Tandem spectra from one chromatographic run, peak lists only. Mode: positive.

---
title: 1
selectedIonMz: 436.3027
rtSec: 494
peak_list:
  436.2975: 76
  421.2465: 7
  418.2057: 10
  416.1544: 20
  397.2522: 16
  397.2205: 10
  374.1080: 13
  368.0908: 13
  326.3601: 5
  325.3784: 7
  324.1748: 100
  296.1812: 14
  295.1552: 10
  262.1078: 17
  260.0526: 14
  259.2535: 18
  253.1627: 15
  252.1582: 6
  232.9900: 16
  225.1637: 15
  222.0134: 13
  180.0976: 9
  173.0204: 12

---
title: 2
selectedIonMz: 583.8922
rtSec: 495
peak_list:
  583.8898: 100
  582.0606: 2
  581.3333: 3
  581.2923: 2
  580.3766: 2
  564.3768: 4
  563.3791: 9
  561.3694: 4
  545.3512: 3
  507.3482: 3
  506.3485: 4
  505.3419: 4
  479.3212: 3
  449.2278: 2
  448.2924: 5
  447.2918: 11
  432.2303: 3
  422.2447: 2
  414.2403: 4
  413.2221: 2
  390.2505: 4
  389.2475: 6
  371.2374: 2
  357.1960: 2
  333.2107: 3
  331.2094: 7
  330.1882: 2
  314.2024: 2
  313.2008: 9
  302.1239: 3
  267.0090: 4
  261.1071: 3
  255.1567: 2
  251.1861: 3

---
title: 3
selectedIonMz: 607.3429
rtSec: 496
peak_list:
  607.3423: 100
  605.4197: 4
  604.8842: 2
  604.3654: 5
  554.8531: 3
  549.3906: 2
  549.3494: 3
  548.3583: 5
  505.3390: 3
  503.2588: 2
  486.1734: 1
  473.2963: 3
  467.3192: 3
  465.2433: 4
  436.2244: 3
  435.1927: 7
  421.2701: 2
  399.1478: 3
  398.1960: 4
  391.2856: 2
  381.2533: 3
  380.0702: 2
  379.1750: 8
  363.2806: 2
  350.1537: 3
  340.9782: 2
  333.1927: 2
  327.1823: 4
  325.0425: 2
  311.2836: 2
  309.2832: 3
  301.2049: 1
  281.2053: 5
  207.1300: 2
  206.9477: 2
  188.9880: 3

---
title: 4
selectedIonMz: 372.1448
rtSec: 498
peak_list:
  372.1484: 39
  318.0734: 20
  317.0909: 13
  316.1382: 4
  316.0817: 100
  315.9597: 5
  299.1726: 6
  262.0349: 6
  260.0158: 38
  225.8444: 6
  209.0775: 6
  191.1411: 15
  189.0135: 8
  187.1463: 6

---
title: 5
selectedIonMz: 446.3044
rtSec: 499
peak_list:
  444.4648: 7
  444.2465: 5
  444.2055: 10
  442.1942: 9
  384.3225: 7
  361.9665: 8
  356.1143: 10
  355.8861: 4
  355.2514: 3
  354.2425: 20
  353.2479: 100
  337.2067: 6
  326.9723: 6
  314.2107: 7
  309.1748: 6
  308.1649: 3
  297.1800: 8
  277.1515: 9
  254.7453: 3
  254.1453: 8
  240.1161: 6
  203.1442: 18
  196.0308: 4
  191.1401: 8

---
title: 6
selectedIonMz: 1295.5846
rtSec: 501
peak_list:
  1293.6956: 3
  1279.5793: 3
  977.9824: 5
  977.9368: 3
  977.4323: 5
  974.9436: 3
  973.9592: 3
  945.0673: 3
  904.0867: 4
  895.4170: 3
  845.4395: 3
  843.1914: 3
  784.4780: 3
  764.3665: 4
  719.2310: 3
  710.8359: 2
  710.6732: 3
  677.2073: 3
  662.2827: 4
  661.3039: 7
  660.7797: 3
  660.5321: 3
  660.2939: 34
  659.5335: 3
  659.2853: 100
  656.5194: 4
  656.3371: 3
  654.3162: 4
  638.5764: 3
  638.3077: 17
  637.3049: 39
  607.3295: 4
  582.2563: 4
  467.3865: 3
  262.1149: 3
  244.1369: 4

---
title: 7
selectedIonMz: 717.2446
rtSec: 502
peak_list:
  677.2963: 17
  661.3057: 12
  660.3361: 6
  660.2864: 39
  659.5055: 7
  659.2863: 100
  638.3015: 6
  637.3003: 7
  582.2382: 7
  580.6451: 8
  578.5172: 15
  577.5198: 37
  575.5074: 20
  565.5098: 7
  564.5026: 11
  533.3051: 9
  523.4781: 7
  516.2913: 7
  453.2199: 9
  434.2364: 6
  421.2144: 7
  409.3448: 8
  391.1651: 7
  372.2314: 6
  339.1881: 8
  322.2108: 8
  319.1443: 9
  311.2955: 12
  310.8981: 7
  291.1331: 7
  284.2730: 8
  283.2610: 33
  280.1260: 8
  243.1766: 11
  197.1342: 10
  196.1311: 6

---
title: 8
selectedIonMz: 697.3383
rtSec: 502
peak_list:
  695.4292: 7
  677.3077: 7
  660.3016: 9
  659.2801: 52
  639.3807: 6
  639.3232: 7
  638.3413: 16
  638.3002: 15
  637.3892: 5
  637.3006: 69
  635.4031: 5
  618.3041: 5
  597.4778: 5
  583.2720: 6
  582.2456: 41
  581.2423: 100
  581.1282: 5
  553.3901: 11
  553.2818: 6
  539.1451: 5
  526.1746: 7
  525.1781: 40
  483.2441: 5
  440.2574: 6
  435.2255: 5
  393.0847: 14
  367.1858: 5
  366.2993: 11
  365.3110: 6
  352.1628: 5
  323.2102: 5
  316.9867: 5
  311.2904: 7
  272.0567: 7
  260.1348: 6
  217.1041: 5

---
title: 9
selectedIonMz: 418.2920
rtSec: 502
peak_list:
  418.2946: 100
  401.3787: 14
  398.2553: 10
  365.4222: 5
  365.0829: 25
  364.0804: 76
  352.2685: 5
  317.0831: 16
  316.1631: 7
  316.0775: 9
  306.1604: 20
  287.0788: 13
  286.0279: 24
  278.0790: 10
  260.0173: 16
  244.1715: 10
  239.1389: 16
  238.9323: 11
  207.1164: 16
  182.0752: 14

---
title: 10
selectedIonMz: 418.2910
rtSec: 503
peak_list:
  418.2946: 100
  382.1890: 10
  372.1130: 16
  366.0760: 19
  365.0833: 27
  364.0826: 25
  362.2191: 7
  359.2315: 10
  357.3137: 11
  316.0847: 30
  313.9035: 10
  313.1391: 13
  308.1724: 6
  306.1719: 26
  304.1479: 14
  300.8611: 9
  286.0252: 4
  274.2255: 9
  260.0175: 22
  253.1567: 20
  250.0994: 11
  239.0179: 7
  232.0973: 17
  223.1144: 14
  197.0963: 16

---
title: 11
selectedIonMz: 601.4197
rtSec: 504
peak_list:
  586.3624: 18
  585.3651: 26
  574.3588: 18
  564.3879: 15
  563.3757: 48
  563.0123: 16
  562.3666: 15
  548.3632: 13
  545.2352: 14
  543.3675: 46
  521.3876: 23
  521.3127: 14
  505.4118: 15
  505.3389: 100
  501.3444: 16
  492.2477: 16
  483.3442: 12
  448.2976: 27
  447.2906: 81
  445.2654: 12
  442.3369: 15
  433.2032: 15
  429.2873: 14
  413.2207: 18
  407.2160: 13
  389.2524: 51
  367.2707: 36
  357.0938: 13
  353.2253: 12
  345.1997: 18
  331.2119: 26
  319.2628: 21
  318.9939: 13
  313.1628: 14
  233.1719: 41
  221.0785: 15

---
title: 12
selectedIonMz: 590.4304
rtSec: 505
peak_list:
  588.5038: 20
  588.4033: 25
  588.3644: 21
  587.4493: 20
  587.4042: 49
  534.2990: 20
  532.3588: 27
  531.3511: 78
  530.3493: 100
  471.2509: 19
  463.3050: 25
  455.2683: 24
  446.2868: 24
  425.3158: 24
  419.2356: 32
  418.2192: 29
  414.2762: 25
  411.9974: 20
  389.0733: 20
  301.1611: 23
  291.2144: 40
  290.1390: 20
  283.1607: 20
  281.1597: 33
  280.1713: 43
  268.1634: 19
  262.1471: 60
  251.1852: 20
  244.1350: 52
  235.1314: 22
  234.1424: 21
  233.1751: 22
  216.1417: 19
  204.0270: 25
  197.0983: 36
  176.1305: 19

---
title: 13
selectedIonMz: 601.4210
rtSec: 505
peak_list:
  586.3625: 15
  585.3843: 16
  565.3752: 16
  564.3862: 26
  563.4284: 15
  563.3702: 38
  561.3607: 24
  538.2122: 10
  528.3644: 11
  521.4009: 14
  506.3393: 33
  505.3433: 54
  487.3827: 10
  448.2951: 13
  447.2927: 100
  429.2854: 15
  425.3049: 17
  413.2138: 14
  405.2794: 10
  391.2618: 16
  390.2496: 31
  389.2493: 70
  387.2516: 10
  371.2340: 21
  356.2874: 12
  331.2041: 29
  329.1908: 11
  314.2048: 13
  313.1961: 15
  309.2209: 13
  291.2158: 14
  273.1671: 15
  255.1583: 23
  233.1723: 14
  229.1389: 15
  211.1300: 11

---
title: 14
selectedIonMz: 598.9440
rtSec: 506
peak_list:
  597.3449: 18
  596.6020: 16
  565.3694: 26
  564.3810: 24
  563.3752: 91
  561.3768: 23
  545.3764: 16
  543.4162: 16
  506.3352: 82
  505.3304: 100
  504.3249: 35
  503.3102: 24
  487.3242: 16
  457.2713: 21
  448.2922: 26
  447.2914: 91
  432.3019: 16
  429.2749: 18
  425.3006: 19
  403.2306: 16
  390.2545: 27
  389.2484: 91
  382.2798: 19
  371.2416: 39
  367.2666: 20
  361.2080: 17
  331.2105: 44
  331.1031: 16
  329.1986: 25
  298.2021: 19
  291.2564: 16
  251.1920: 17
  249.1277: 18
  233.1760: 58
  231.1547: 18
  204.0623: 17

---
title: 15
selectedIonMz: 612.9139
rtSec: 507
peak_list:
  612.9130: 100
  610.3756: 2
  610.3347: 3
  609.9250: 3
  609.3386: 3
  602.7990: 2
  587.7369: 2
  564.3787: 3
  563.3746: 6
  545.3909: 2
  506.3360: 6
  505.3253: 5
  503.3204: 2
  492.0874: 3
  488.3246: 3
  487.3238: 2
  479.5528: 2
  448.2941: 2
  447.2905: 17
  446.3135: 2
  445.2699: 3
  429.3082: 2
  393.2293: 2
  390.2572: 4
  389.2522: 13
  380.2961: 2
  371.2421: 2
  344.2646: 2
  331.2113: 4
  313.2065: 7
  298.8235: 2
  241.1994: 3
  233.1747: 3
  221.0791: 2
  215.1445: 2

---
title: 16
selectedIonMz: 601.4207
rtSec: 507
peak_list:
  599.5433: 8
  565.3861: 9
  564.3809: 8
  563.3784: 37
  545.3734: 14
  543.3785: 18
  521.3929: 18
  507.3344: 9
  506.3331: 31
  505.3333: 76
  504.3279: 7
  503.3152: 11
  491.2759: 19
  487.3320: 11
  448.2982: 10
  447.2928: 100
  445.2806: 21
  429.2784: 9
  425.3046: 8
  389.2521: 94
  373.2761: 9
  372.2336: 10
  371.2481: 18
  367.2702: 9
  331.2110: 28
  325.2068: 9
  313.1942: 24
  309.2238: 12
  305.1869: 7
  290.8022: 9
  255.1612: 9
  251.1820: 12
  251.1355: 6
  248.1578: 6
  237.0726: 10
  233.1693: 19

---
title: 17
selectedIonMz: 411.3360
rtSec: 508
peak_list:
  409.2910: 62
  409.2506: 10
  408.2940: 21
  408.2578: 13
  394.3066: 12
  392.2726: 13
  377.3327: 5
  364.2623: 27
  363.2513: 19
  328.2100: 7
  327.1958: 12
  320.0664: 8
  307.1127: 11
  304.1770: 7
  302.9132: 10
  294.2731: 17
  294.1937: 8
  282.2803: 10
  249.1076: 5
  248.2082: 16
  247.2040: 19
  228.1244: 15
  217.1373: 13
  210.1185: 12
  201.1271: 9
  200.1146: 26
  191.1439: 100

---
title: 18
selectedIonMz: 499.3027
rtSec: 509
peak_list:
  499.3030: 100
  497.5867: 1
  497.1447: 1
  483.1597: 1
  455.2859: 1
  443.2868: 1
  442.2777: 1
  424.1841: 1
  387.2310: 1
  374.2112: 1
  356.3510: 1
  349.3268: 2
  349.2686: 1
  349.2271: 3
  348.2263: 4
  345.1496: 1
  343.2164: 2
  337.2227: 1
  336.2226: 2
  335.2179: 11
  335.1489: 2
  317.1510: 1
  315.2121: 1
  273.2618: 2
  247.2105: 4
  247.1738: 2
  232.0845: 1
  226.1688: 1
  216.0979: 2
  199.9990: 2
  193.1362: 2
  189.1291: 1
  185.1009: 1
  181.9498: 2
  179.0825: 1
  175.1533: 2

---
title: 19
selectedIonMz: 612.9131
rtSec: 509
peak_list:
  612.9114: 100
  610.9068: 3
  609.8837: 2
  583.3575: 2
  574.2779: 2
  565.3937: 2
  564.3829: 2
  563.3727: 5
  554.4165: 2
  506.3480: 3
  505.3327: 11
  504.3350: 2
  503.3246: 3
  487.3525: 3
  480.3682: 2
  452.2581: 2
  448.2857: 2
  447.2990: 13
  445.2885: 2
  443.2682: 2
  425.3652: 2
  399.7122: 2
  389.2526: 8
  331.2109: 9
  330.1911: 2
  313.1948: 5
  308.1524: 4
  294.1365: 2
  288.1060: 2
  235.1317: 2
  233.1777: 4
  223.1585: 2
  215.1466: 3
  206.1420: 2
  190.1217: 3
  179.0059: 3

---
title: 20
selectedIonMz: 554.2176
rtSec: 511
peak_list:
  554.2225: 8
  498.1542: 11
  453.7739: 2
  387.2399: 5
  373.0789: 3
  357.0691: 6
  356.0648: 4
  355.0680: 23
  340.9987: 2
  316.0871: 4
  303.0210: 5
  302.0591: 3
  299.0622: 14
  286.0213: 4
  285.0134: 17
  282.0483: 2
  281.0536: 5
  268.9785: 3
  266.9955: 9
  265.0172: 3
  260.0201: 4
  240.1456: 25
  239.1435: 100
  228.0279: 3
  227.0346: 6
  227.0146: 6
  226.0490: 6
  225.1068: 4
  225.0430: 18
  224.0658: 3
  223.1120: 2
  223.0636: 12
  210.0171: 2
  209.0098: 3
  191.1450: 2
  180.0441: 2

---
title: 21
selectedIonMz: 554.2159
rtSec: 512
peak_list:
  554.2082: 12
  498.1518: 10
  379.2220: 4
  374.0885: 3
  373.0681: 5
  357.0693: 7
  356.0677: 13
  355.0684: 49
  346.1859: 3
  316.0917: 6
  303.0175: 9
  301.0576: 4
  300.0602: 17
  299.0633: 39
  291.1704: 3
  287.0037: 7
  286.0049: 4
  285.0099: 34
  282.0481: 6
  281.0603: 6
  277.1611: 7
  269.9891: 4
  268.9736: 5
  267.9951: 3
  266.9980: 11
  244.0946: 3
  241.1471: 3
  240.1463: 13
  239.1420: 100
  227.0198: 9
  226.0473: 4
  225.0884: 4
  225.0420: 34
  224.0644: 3
  223.0634: 30
  209.0286: 4

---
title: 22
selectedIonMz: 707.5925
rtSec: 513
peak_list:
  707.5948: 70
  704.5617: 69
  704.4811: 43
  703.5594: 51
  691.5718: 31
  690.5131: 26
  669.5084: 21
  667.6535: 20
  615.3153: 26
  611.0406: 25
  589.5006: 21
  563.5061: 42
  537.2007: 28
  519.2427: 22
  507.2881: 26
  475.2646: 20
  474.3750: 20
  469.4355: 34
  464.9106: 21
  427.2413: 35
  411.2295: 25
  397.3017: 21
  396.3221: 45
  395.3307: 42
  391.3002: 44
  379.3242: 37
  379.2874: 21
  378.3156: 77
  377.3159: 100
  337.1744: 33
  331.3160: 24
  321.1656: 21
  285.2515: 19
  283.1138: 35
  263.2316: 30
  258.8088: 22

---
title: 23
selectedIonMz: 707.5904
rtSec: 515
peak_list:
  705.4640: 22
  704.5499: 46
  691.5314: 20
  687.5743: 16
  669.5267: 25
  656.4424: 13
  650.2792: 12
  592.3532: 29
  590.4882: 22
  575.3392: 15
  566.5344: 12
  563.5092: 26
  530.3473: 14
  529.2789: 14
  523.3505: 13
  431.2356: 13
  418.2913: 19
  413.3335: 13
  405.1293: 15
  396.3283: 20
  395.3261: 54
  391.2844: 20
  379.2953: 17
  378.2991: 28
  377.3116: 100
  359.3085: 43
  347.1624: 14
  313.2678: 14
  295.1725: 14
  289.1536: 13
  266.1298: 16
  258.2176: 17
  258.0893: 18
  251.2039: 18
  211.1414: 13
  180.0843: 17

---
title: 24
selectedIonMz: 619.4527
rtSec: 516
peak_list:
  617.4261: 100
  616.5757: 25
  590.4061: 32
  561.1342: 24
  558.3978: 30
  557.3970: 58
  549.2625: 31
  542.4080: 23
  540.3110: 26
  535.3993: 24
  533.2283: 27
  519.3691: 22
  518.0869: 21
  515.3018: 23
  506.2545: 21
  496.2846: 27
  461.3900: 21
  448.2473: 56
  446.2496: 52
  426.3122: 28
  425.3000: 22
  413.2134: 42
  403.0210: 26
  401.1614: 25
  368.1932: 33
  355.1979: 49
  336.1790: 36
  327.2799: 25
  316.1590: 32
  291.3036: 30
  285.1111: 22
  279.1511: 30
  245.2289: 32
  234.1831: 42
  203.0560: 30
  175.1276: 41

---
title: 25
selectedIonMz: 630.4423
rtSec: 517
peak_list:
  628.4666: 14
  621.4238: 16
  619.4387: 16
  593.5452: 15
  563.4103: 12
  545.3804: 17
  506.3249: 24
  505.3331: 66
  503.3114: 19
  483.3652: 22
  478.2881: 15
  451.2531: 14
  448.3039: 24
  447.2941: 81
  445.2788: 17
  436.1640: 11
  422.2607: 17
  421.2536: 15
  390.2512: 11
  389.2500: 100
  375.3211: 12
  371.2588: 13
  367.2684: 15
  346.3198: 13
  341.0804: 14
  334.3101: 16
  331.2039: 31
  313.2024: 25
  308.1594: 15
  305.2444: 13
  299.0759: 12
  291.1235: 14
  269.1032: 16
  234.1846: 12
  209.0823: 13
  197.1164: 20

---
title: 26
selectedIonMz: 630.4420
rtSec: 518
peak_list:
  627.5538: 24
  622.4487: 19
  621.4174: 38
  619.3987: 15
  603.3897: 15
  575.3848: 14
  573.3386: 13
  564.3790: 17
  563.3770: 68
  562.3642: 13
  561.3563: 45
  552.3088: 12
  545.3753: 20
  507.3463: 22
  506.3350: 22
  505.3311: 72
  503.3127: 35
  463.3083: 17
  448.2903: 34
  447.2899: 100
  426.3185: 13
  425.3000: 13
  390.2584: 16
  389.2506: 79
  387.2357: 38
  353.3061: 18
  352.3025: 13
  348.3030: 13
  348.2559: 12
  331.2131: 22
  313.1999: 41
  309.2271: 15
  254.2495: 13
  252.1867: 12
  251.1850: 12
  233.1726: 37

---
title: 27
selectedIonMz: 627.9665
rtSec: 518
peak_list:
  625.5469: 24
  625.4402: 18
  607.5491: 24
  603.4078: 22
  564.3866: 12
  563.3788: 32
  562.3577: 12
  561.3535: 13
  505.3430: 34
  463.3151: 16
  447.2897: 26
  445.2772: 19
  435.2888: 10
  421.2536: 15
  390.2597: 14
  389.2495: 36
  387.3163: 15
  373.2641: 11
  370.3181: 22
  370.2899: 15
  369.3067: 100
  367.2617: 12
  352.3009: 28
  351.3074: 65
  348.3155: 10
  331.2188: 23
  313.1934: 21
  309.1461: 11
  308.1500: 28
  297.1082: 17
  291.2170: 12
  280.1629: 14
  273.1713: 11
  244.1340: 17
  233.1759: 20
  175.1316: 14

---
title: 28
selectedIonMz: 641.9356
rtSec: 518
peak_list:
  641.9333: 100
  640.2633: 2
  638.9341: 2
  622.4225: 4
  621.4252: 2
  620.4170: 2
  619.4220: 3
  603.4366: 2
  603.3928: 2
  564.3694: 6
  563.3696: 4
  561.3727: 3
  530.1895: 3
  528.1963: 3
  507.3513: 2
  506.3412: 4
  505.3381: 8
  478.6764: 2
  448.2916: 4
  447.2902: 9
  391.3015: 3
  390.2572: 5
  389.2507: 11
  387.2356: 5
  336.3232: 4
  333.1862: 2
  331.2095: 5
  319.2526: 3
  317.1873: 2
  297.2878: 3
  292.2174: 3
  271.1542: 3
  232.1173: 3
  221.1587: 3
  197.1151: 3

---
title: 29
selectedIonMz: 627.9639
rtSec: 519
peak_list:
  625.5511: 16
  625.3780: 18
  621.4188: 49
  619.4042: 23
  563.3813: 51
  561.3479: 37
  506.3282: 19
  505.3328: 94
  503.3113: 14
  463.3038: 27
  448.3133: 15
  447.2910: 96
  421.2556: 14
  390.2597: 22
  389.2490: 100
  371.3330: 17
  370.3198: 31
  369.3121: 42
  367.2640: 29
  352.2944: 15
  351.3062: 44
  347.1908: 15
  333.2860: 25
  331.2049: 34
  322.1680: 15
  313.2008: 46
  309.2234: 42
  308.1481: 37
  291.2105: 21
  281.1527: 14
  280.1478: 14
  272.9710: 14
  255.1548: 14
  252.0962: 14
  233.1731: 59
  215.1652: 18

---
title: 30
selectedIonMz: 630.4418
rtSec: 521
peak_list:
  627.4342: 10
  623.4161: 11
  622.4183: 34
  621.4134: 56
  620.4134: 11
  564.3800: 17
  563.3789: 73
  561.3621: 17
  545.3719: 9
  533.3247: 9
  506.3359: 31
  505.3367: 89
  503.3161: 18
  498.3575: 10
  487.3210: 16
  450.3313: 10
  448.2943: 47
  447.2947: 91
  445.2772: 12
  425.3157: 13
  391.2597: 9
  390.2560: 26
  389.2532: 100
  371.2443: 12
  331.2489: 9
  331.2047: 26
  331.0310: 10
  313.3028: 10
  313.1951: 34
  309.2195: 9
  309.1611: 9
  308.1445: 18
  262.1430: 17
  233.1715: 27
  215.1667: 11

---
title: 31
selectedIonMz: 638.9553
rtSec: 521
peak_list:
  636.4040: 34
  622.4215: 14
  621.4153: 61
  619.4011: 29
  604.4084: 13
  603.4069: 26
  564.3776: 26
  563.3881: 58
  561.3581: 21
  549.2852: 12
  545.3680: 19
  538.3781: 11
  505.3402: 51
  504.3223: 16
  487.3186: 13
  458.2818: 11
  448.2975: 60
  447.2975: 100
  445.2791: 34
  434.3139: 13
  430.3054: 13
  429.2938: 12
  390.2528: 11
  389.2506: 97
  384.1619: 14
  371.2405: 41
  365.3122: 12
  358.1513: 12
  350.2726: 12
  336.3300: 12
  331.2097: 35
  313.1950: 39
  233.1724: 24
  195.1425: 18
  186.1246: 28
  175.1339: 12

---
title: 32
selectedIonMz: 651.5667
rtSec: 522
peak_list:
  651.5612: 16
  649.9261: 9
  649.4057: 9
  619.2387: 5
  524.7201: 5
  513.2333: 5
  465.3539: 5
  432.4752: 5
  414.3384: 6
  398.3458: 12
  397.3438: 18
  395.3291: 10
  387.7110: 5
  387.3199: 13
  377.3142: 5
  371.2953: 5
  370.3710: 7
  370.3123: 28
  369.3145: 49
  353.2941: 18
  352.2914: 68
  351.2988: 100
  335.2194: 5
  334.2954: 18
  333.2916: 31
  324.2888: 6
  324.2056: 6
  311.3002: 11
  309.2921: 6
  265.2522: 15
  263.2303: 6
  254.2526: 9
  252.1093: 5
  237.2186: 13
  197.1329: 6
  175.1500: 5

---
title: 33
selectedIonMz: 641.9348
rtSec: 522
peak_list:
  641.9329: 100
  622.4107: 2
  621.4377: 7
  619.3947: 4
  599.1632: 2
  587.3074: 4
  565.3864: 3
  563.3900: 4
  562.3687: 3
  561.3615: 2
  547.3688: 2
  507.3448: 2
  506.3340: 4
  505.3331: 9
  503.3031: 3
  449.2933: 2
  448.2891: 3
  447.2914: 11
  429.2927: 3
  391.3035: 2
  390.2571: 4
  389.2510: 12
  387.2277: 2
  354.1768: 2
  351.2976: 2
  331.2034: 4
  311.2932: 3
  305.1611: 2
  298.2833: 2
  233.1709: 3
  223.0392: 2

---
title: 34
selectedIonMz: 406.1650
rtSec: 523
peak_list:
  403.3172: 5
  377.2306: 5
  362.2430: 8
  359.2562: 7
  358.1684: 12
  310.3201: 5
  278.1220: 9
  257.1341: 5
  241.7718: 6
  241.1794: 6
  240.2413: 4
  240.1870: 16
  239.2188: 12
  239.1809: 100
  238.9311: 13
  233.1294: 14
  198.1318: 11
  183.1386: 12
  169.9880: 10
  167.9948: 25

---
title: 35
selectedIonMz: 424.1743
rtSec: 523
peak_list:
  422.3017: 54
  409.3218: 4
  406.1681: 9
  405.3086: 5
  372.1778: 9
  365.0964: 3
  336.3267: 5
  324.9046: 4
  316.0122: 7
  292.2522: 4
  285.1864: 6
  281.0158: 5
  258.1395: 10
  257.1878: 3
  246.0750: 4
  242.7770: 5
  240.1801: 18
  239.1786: 100
  217.0833: 4
  215.1365: 4
  201.0717: 4
  196.1266: 12
  195.1160: 6
  194.1072: 5
  183.1174: 16
  182.1103: 3
  175.1681: 6
  168.9982: 13
  167.9962: 18

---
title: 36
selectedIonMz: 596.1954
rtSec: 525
peak_list:
  596.1946: 100
  593.3832: 2
  542.1309: 4
  541.1302: 7
  540.1395: 23
  524.1263: 2
  448.0854: 4
  447.0883: 6
  446.0931: 39
  406.0608: 6
  390.0265: 2
  384.2280: 4
  383.2248: 10
  355.1730: 3
  338.2297: 4
  331.1449: 3
  324.2083: 4
  323.1995: 4
  311.1609: 3
  295.1180: 2
  285.1862: 2
  281.1539: 2
  279.1039: 4
  262.1428: 3
  253.1480: 4
  249.1553: 2
  245.1695: 2
  240.1510: 2
  239.1364: 2
  226.0054: 5
  199.0788: 2
  192.1490: 7
  191.1436: 49
  187.1226: 2
  175.1109: 6
  167.9925: 4

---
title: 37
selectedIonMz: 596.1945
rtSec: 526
peak_list:
  596.1955: 100
  542.1381: 4
  541.1429: 8
  540.1333: 34
  484.0752: 2
  451.3082: 4
  448.0931: 7
  447.0914: 12
  446.0899: 37
  433.2733: 2
  423.2868: 3
  406.0558: 4
  398.1937: 2
  390.0282: 5
  384.2217: 5
  383.2236: 8
  337.2204: 2
  327.1559: 3
  323.1982: 3
  291.1574: 7
  285.0145: 2
  282.1559: 5
  279.1069: 3
  275.1109: 2
  249.1480: 5
  242.1145: 2
  237.1288: 3
  226.0005: 3
  225.0917: 2
  221.0952: 4
  192.1465: 8
  191.1441: 49
  188.1177: 2
  183.0188: 2
  177.0945: 3
  175.1117: 3

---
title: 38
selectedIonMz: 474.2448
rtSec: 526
peak_list:
  474.2427: 82
  472.3000: 6
  471.3044: 6
  422.7997: 4
  420.1685: 6
  419.1841: 27
  418.1854: 100
  413.2068: 6
  403.1926: 6
  391.2972: 5
  370.2471: 5
  364.1914: 6
  362.1832: 9
  357.0804: 6
  348.2347: 4
  348.1408: 7
  347.1301: 9
  342.3131: 3
  325.1616: 7
  324.1399: 5
  309.2773: 4
  309.2206: 5
  307.1177: 4
  304.1686: 9
  284.1062: 6
  281.1898: 6
  269.0908: 8
  266.1698: 9
  253.1508: 5
  223.1687: 3
  192.1459: 14
  191.2404: 7
  191.1427: 66
  183.0827: 5
  177.1277: 7
  174.1375: 15

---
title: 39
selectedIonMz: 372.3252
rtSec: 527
peak_list:
  372.3246: 100
  354.3203: 3
  333.0582: 1
  331.2879: 1
  330.3214: 3
  330.2774: 4
  316.2682: 5
  316.0897: 2
  302.2522: 4
  302.1441: 1
  295.2965: 2
  289.2354: 1
  288.2299: 5
  275.2185: 1
  274.2199: 5
  268.2615: 4
  261.1994: 2
  260.2009: 2
  260.0222: 1
  251.2402: 4
  250.2630: 2
  247.1933: 2
  246.1837: 10
  234.2279: 2
  233.2245: 9
  232.1688: 14
  228.1740: 1
  219.1606: 2
  218.1561: 14
  205.1568: 1
  204.1386: 22
  192.1302: 1
  191.1257: 4
  190.1242: 23
  189.1503: 1
  177.1722: 2

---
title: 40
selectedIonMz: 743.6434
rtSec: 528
peak_list:
  741.5166: 4
  740.4277: 3
  709.5444: 3
  685.0371: 2
  658.0104: 2
  632.3636: 2
  604.5434: 8
  603.5327: 22
  603.3264: 2
  594.2523: 2
  590.4973: 2
  590.0483: 2
  577.5121: 2
  572.4779: 2
  537.3479: 3
  483.2184: 2
  438.1190: 2
  387.0697: 2
  385.2418: 2
  374.7358: 3
  374.3285: 5
  373.3299: 33
  372.3254: 100
  359.3167: 2
  330.2769: 2
  322.3112: 2
  313.2755: 2
  285.1430: 2
  283.2717: 2
  278.2069: 2
  247.2413: 2
  242.1087: 2
  238.1062: 2
  211.1533: 2
  190.1189: 3
  184.0695: 2

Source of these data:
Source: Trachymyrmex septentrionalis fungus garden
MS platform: maXis
Run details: extract: dichloromethane/methanol; method: C18 reversed phase, ESI, maXis Q-TOF; material: fungus garden
Project: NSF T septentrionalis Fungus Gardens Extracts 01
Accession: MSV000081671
